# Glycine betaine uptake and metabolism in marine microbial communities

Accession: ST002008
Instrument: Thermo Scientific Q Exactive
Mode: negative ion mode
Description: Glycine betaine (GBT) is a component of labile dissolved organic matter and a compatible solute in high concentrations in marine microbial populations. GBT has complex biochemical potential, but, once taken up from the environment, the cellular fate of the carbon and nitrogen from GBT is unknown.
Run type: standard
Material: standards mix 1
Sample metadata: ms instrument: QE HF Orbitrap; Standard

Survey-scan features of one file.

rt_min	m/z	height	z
13.14	99.0189	1.9e5	-
13.14	150.0664	1.7e5	-
13.14	159.0669	1.5e5	-
13.16	61.0044	3.0e5	-
13.16	61.0054	2.3e5	-
13.18	304.9207	9.3e4	-
13.19	138.0663	1.5e5	-
13.19	162.0665	1.2e5	-
13.19	199.1699	1.0e5	-
13.22	60.9816	6.4e5	-
13.24	403.5559	6.8e5	2
13.24	60.8695	6.4e5	-
13.24	852.1085	2.1e5	-
13.25	63.9994	1.9e5	-
13.27	148.9610	1.5e5	-
13.29	60.9789	2.4e5	-
13.30	61.0269	3.0e5	-
13.30	238.9485	1.2e5	-
13.30	329.0219	1.1e5	-
13.32	61.0023	5.9e5	-
13.32	267.0479	7.8e4	-
13.33	123.9010	1.8e5	-
13.33	103.9978	1.5e5	-
13.33	293.1764	1.1e5	-
13.38	61.0101	1.5e5	-
13.40	85.0283	1.2e5	-
13.43	138.0187	1.4e5	-
13.46	289.1156	6.4e5	-
13.46	131.0353	6.4e5	-
13.46	134.0350	4.5e5	-
13.46	130.0401	4.3e5	-
13.46	105.0447	4.2e5	-
13.46	121.0509	4.1e5	-
13.46	171.0668	3.7e5	-
13.46	118.0400	3.1e5	-
13.46	133.0510	2.5e5	-
13.46	175.0619	1.7e5	-
13.47	145.0510	7.7e5	-
13.47	91.0290	5.9e5	-
13.47	122.0349	2.8e5	-
